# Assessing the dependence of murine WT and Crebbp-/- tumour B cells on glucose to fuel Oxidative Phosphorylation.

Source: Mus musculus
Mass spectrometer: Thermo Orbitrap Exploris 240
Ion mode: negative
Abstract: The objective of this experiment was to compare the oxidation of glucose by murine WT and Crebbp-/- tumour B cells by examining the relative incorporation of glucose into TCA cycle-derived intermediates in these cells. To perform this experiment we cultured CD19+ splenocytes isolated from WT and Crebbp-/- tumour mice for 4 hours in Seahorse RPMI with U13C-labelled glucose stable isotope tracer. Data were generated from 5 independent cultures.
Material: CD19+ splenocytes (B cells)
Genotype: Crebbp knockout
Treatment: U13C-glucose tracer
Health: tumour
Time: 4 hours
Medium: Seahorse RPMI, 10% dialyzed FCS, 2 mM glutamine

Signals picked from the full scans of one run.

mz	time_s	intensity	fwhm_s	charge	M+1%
131.035	399	1.7e5	22	-	-
118.993	399	1.2e5	16	-	-
128.892	399	7.7e4	18	-	-
215.015	399	6.4e4	7	-	-
216.018	400	7.3e5	8	-	-
128.035	400	5.2e5	18	1	9
88.004	400	5.2e5	19	-	-
117.019	400	4.9e5	22	-	-
211.001	400	3.8e5	7	-	-
129.056	400	2.2e5	42	-	-
116.035	400	2.1e5	23	-	-
213.008	400	2.0e5	7	-	-
164.039	400	1.8e5	5	-	-
173.082	400	8.8e4	25	-	-
168.989	400	4.9e4	12	-	-
170.046	400	4.7e4	53	-	-
126.031	400	4.3e4	36	-	-
212.093	400	4.0e4	152	-	-
362.970	400	3.7e4	8	-	-
89.024	401	7.2e5	135	-	-
304.016	401	6.9e5	7	1	7
157.051	401	3.1e5	57	1	10
336.898	401	2.7e5	5	-	-
115.040	401	2.3e5	237	-	-
167.021	401	1.6e5	5	-	-
406.902	401	1.3e5	5	-	-
77.016	401	1.3e5	30	-	-
315.905	401	1.3e5	5	-	-
174.947	401	1.3e5	4	-	-
390.886	401	1.2e5	5	-	-
145.051	401	9.5e4	26	-	-
365.968	401	9.2e4	6	-	-
308.010	401	8.9e4	8	-	-
118.051	401	8.8e4	25	-	-
335.902	401	8.3e4	4	-	-
421.930	401	8.2e4	6	-	-
181.029	401	7.8e4	6	-	-
144.030	401	7.4e4	10	-	-
316.902	401	7.1e4	4	-	-
277.931	401	6.5e4	5	-	-
239.004	401	6.0e4	7	-	-
247.057	401	6.0e4	19	-	-
158.082	401	5.7e4	18	-	-
139.985	401	5.3e4	4	-	-
321.987	401	5.0e4	6	-	-
183.066	401	4.5e4	103	-	-
245.114	401	4.3e4	6	-	-
165.837	401	4.1e4	7	-	-
457.145	402	6.2e5	8	-	-
209.934	402	5.8e5	6	1	13
157.037	402	5.4e5	6	-	-
135.030	402	4.1e5	9	-	-
515.104	402	4.0e5	8	1	15
459.142	402	2.6e5	8	-	-
363.971	402	2.4e5	7	-	-
287.912	402	2.4e5	7	-	-
361.974	402	2.3e5	7	-	-
212.928	402	1.3e5	6	-	-
575.059	402	1.3e5	6	-	-
130.957	402	1.2e5	6	-	-
273.101	402	1.2e5	5	-	-
113.024	402	1.0e5	601	-	-
132.868	402	1.0e5	42	-	-
193.013	402	9.2e4	6	-	-
289.909	402	8.2e4	6	-	-
328.169	402	8.1e4	6	-	-
728.188	402	7.3e4	7	-	-
519.097	402	6.7e4	6	-	-
134.865	402	5.8e4	25	-	-
190.036	402	5.7e4	39	-	-
319.990	402	5.6e4	8	-	-
181.062	402	5.3e4	16	-	-
183.103	402	5.0e4	51	-	-
303.086	402	4.6e4	5	-	-
144.067	402	4.4e4	41	-	-
189.004	402	4.3e4	6	-	-
423.927	402	4.2e4	5	-	-
132.030	402	4.1e4	10	-	-
186.077	402	4.0e4	169	-	-
117.056	402	3.9e4	183	-	-
417.180	402	6.0e5	7	1	22
147.030	402	3.7e5	14	-	-
99.009	402	2.4e5	43	-	-
226.012	402	2.2e5	6	-	-
215.056	402	1.9e5	20	-	-
668.233	402	1.9e5	8	1	28
140.072	402	1.5e5	71	-	-
294.993	402	1.4e5	6	-	-
243.087	402	1.4e5	8	-	-
310.130	402	1.3e5	9	-	-
229.072	402	1.3e5	10	-	-
573.062	402	1.3e5	6	-	-
215.092	402	1.0e5	55	-	-
228.009	402	9.5e4	11	-	-
242.103	402	9.2e4	8	-	-
726.192	402	8.4e4	7	-	-
142.051	402	8.1e4	73	-	-
238.128	402	7.8e4	46	-	-
244.119	402	7.3e4	7	-	-
132.954	402	6.7e4	6	-	-
